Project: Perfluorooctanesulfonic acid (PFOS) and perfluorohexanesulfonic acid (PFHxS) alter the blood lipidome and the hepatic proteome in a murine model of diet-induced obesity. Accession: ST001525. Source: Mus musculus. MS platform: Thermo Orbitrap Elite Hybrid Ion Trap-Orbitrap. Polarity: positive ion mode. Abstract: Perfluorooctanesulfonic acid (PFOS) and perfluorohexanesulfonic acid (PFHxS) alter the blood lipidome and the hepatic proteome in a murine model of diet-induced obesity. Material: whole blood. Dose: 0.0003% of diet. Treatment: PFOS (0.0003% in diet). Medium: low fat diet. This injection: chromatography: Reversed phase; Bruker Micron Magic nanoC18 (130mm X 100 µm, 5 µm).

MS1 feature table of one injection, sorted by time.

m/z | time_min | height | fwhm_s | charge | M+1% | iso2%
471.219 | 34.01 | 1.3e3 | 59 | - | - | -
441.246 | 34.01 | 8.2e2 | 14 | - | - | -
367.136 | 34.04 | 8.5e3 | 11 | 1 | 17 | -
389.251 | 34.04 | 8.2e3 | 16 | 1 | 19 | -
397.274 | 34.04 | 1.8e3 | 165 | - | - | -
400.020 | 34.04 | 1.1e3 | 115 | - | - | -
350.202 | 34.04 | 1.1e3 | 56 | - | - | -
443.031 | 34.04 | 1.0e3 | 120 | - | - | -
464.181 | 34.04 | 9.4e2 | 14 | - | - | -
397.096 | 34.04 | 9.1e2 | 69 | - | - | -
374.114 | 34.09 | 7.1e3 | 10 | 1 | 21 | -
482.154 | 34.09 | 1.2e3 | 154 | - | - | -
722.443 | 34.09 | 1.0e3 | 20 | - | - | -
522.117 | 34.09 | 1.0e3 | 31 | - | - | -
375.156 | 34.11 | 1.4e4 | 8 | - | - | -
441.152 | 34.11 | 9.1e3 | 13 | 1 | 23 | -
390.275 | 34.11 | 4.6e3 | 14 | - | - | -
353.040 | 34.11 | 4.1e3 | 103 | - | - | -
623.154 | 34.11 | 2.0e3 | 13 | - | - | -
405.261 | 34.11 | 1.7e3 | 88 | - | - | -
412.257 | 34.11 | 1.4e3 | 18 | - | - | -
615.178 | 34.13 | 7.7e3 | 13 | 1 | 39 | -
353.230 | 34.13 | 6.4e3 | 13 | 1 | 15 | -
357.145 | 34.13 | 3.4e3 | 17 | - | - | -
352.267 | 34.13 | 2.4e3 | 79 | - | - | -
363.214 | 34.13 | 1.7e3 | 130 | - | - | -
401.159 | 34.13 | 1.3e3 | 37 | - | - | -
436.187 | 34.13 | 1.2e3 | 16 | - | - | -
622.899 | 34.13 | 1.1e3 | 25 | - | - | -
743.955 | 34.13 | 9.1e2 | 109 | - | - | -
404.978 | 34.13 | 8.1e2 | 66 | - | - | -
389.112 | 34.17 | 2.0e4 | 48 | 1 | 19 | 19
418.995 | 34.17 | 6.1e3 | 181 | - | - | -
353.100 | 34.17 | 5.7e3 | 13 | - | - | -
480.156 | 34.17 | 4.5e3 | 152 | 1 | 35 | -
375.098 | 34.17 | 3.3e3 | 13 | - | - | -
359.159 | 34.17 | 3.2e3 | 60 | - | - | -
521.117 | 34.17 | 2.5e3 | 192 | - | - | -
417.016 | 34.17 | 2.0e3 | 168 | - | - | -
374.098 | 34.17 | 1.9e3 | 184 | - | - | -
437.152 | 34.17 | 1.5e3 | 13 | - | - | -
406.138 | 34.17 | 1.5e3 | 113 | - | - | -
416.196 | 34.17 | 1.2e3 | 28 | - | - | -
375.846 | 34.17 | 9.7e2 | 21 | - | - | -
418.176 | 34.17 | 9.0e2 | 105 | - | - | -
421.256 | 34.17 | 8.9e2 | 15 | - | - | -
430.176 | 34.17 | 8.8e2 | 19 | - | - | -
401.230 | 34.17 | 8.5e2 | 81 | - | - | -
376.765 | 34.17 | 8.0e2 | 22 | - | - | -
393.014 | 34.25 | 1.5e4 | 27 | 1 | 12 | 11
501.076 | 34.25 | 6.2e3 | 15 | 1 | 28 | -
473.039 | 34.25 | 4.1e3 | 128 | 1 | 26 | -
427.059 | 34.25 | 3.3e3 | 82 | 1 | 26 | -
371.316 | 34.25 | 3.2e3 | 13 | - | - | -
461.212 | 34.25 | 1.9e3 | 13 | - | - | -
401.057 | 34.25 | 1.7e3 | 37 | - | - | -
395.105 | 34.25 | 1.5e3 | 16 | - | - | -
429.246 | 34.25 | 1.4e3 | 11 | - | - | -
432.191 | 34.25 | 1.3e3 | 69 | - | - | -
367.074 | 34.25 | 1.3e3 | 17 | - | - | -
399.005 | 34.25 | 1.1e3 | 114 | - | - | -
419.315 | 34.25 | 1.1e3 | 153 | - | - | -
369.013 | 34.25 | 1.0e3 | 97 | - | - | -
620.289 | 34.25 | 8.4e2 | 26 | - | - | -
522.354 | 34.25 | 7.9e2 | 13 | - | - | -
435.235 | 34.29 | 4.5e3 | 13 | - | - | -
413.178 | 34.29 | 2.7e3 | 11 | - | - | -
397.078 | 34.29 | 2.6e3 | 108 | - | - | -
392.287 | 34.29 | 2.4e3 | 48 | - | - | -
433.065 | 34.29 | 7.7e2 | 40 | - | - | -
373.274 | 34.33 | 7.0e3 | 12 | - | - | -
371.240 | 34.33 | 3.2e3 | 16 | - | - | -
361.234 | 34.33 | 2.2e3 | 172 | - | - | -
426.321 | 34.33 | 1.8e3 | 22 | - | - | -
396.068 | 34.33 | 1.4e3 | 134 | - | - | -
667.426 | 34.33 | 9.2e2 | 59 | - | - | -
493.312 | 34.33 | 7.7e2 | 23 | - | - | -
531.128 | 34.35 | 1.4e4 | 13 | 1 | 27 | 6
365.170 | 34.35 | 8.7e3 | 12 | - | - | -
414.072 | 34.35 | 6.0e3 | 170 | - | - | -
596.143 | 34.35 | 4.2e3 | 15 | 1 | 39 | -
700.430 | 34.35 | 1.0e3 | 58 | - | - | -
478.262 | 34.35 | 9.9e2 | 25 | - | - | -
518.253 | 34.35 | 9.6e2 | 13 | - | - | -
437.235 | 34.38 | 1.2e3 | 186 | - | - | -
434.170 | 34.38 | 9.3e2 | 13 | - | - | -
435.199 | 34.38 | 8.8e2 | 12 | - | - | -
456.120 | 34.38 | 8.0e2 | 15 | - | - | -
488.091 | 34.44 | 6.7e3 | 172 | - | - | -
563.374 | 34.44 | 5.4e3 | 17 | 1 | 30 | -
415.069 | 34.44 | 4.3e3 | 174 | - | - | -
566.246 | 34.44 | 2.4e3 | 19 | - | - | -
550.216 | 34.44 | 1.9e3 | 46 | - | - | -
558.419 | 34.44 | 1.6e3 | 15 | - | - | -
427.067 | 34.44 | 1.6e3 | 25 | - | - | -
481.261 | 34.44 | 1.1e3 | 63 | - | - | -
351.251 | 34.44 | 8.5e2 | 40 | - | - | -
540.159 | 34.44 | 7.7e2 | 17 | - | - | -
437.193 | 34.47 | 1.6e4 | 138 | 1 | 22 | -
489.087 | 34.47 | 3.9e3 | 172 | - | - | -
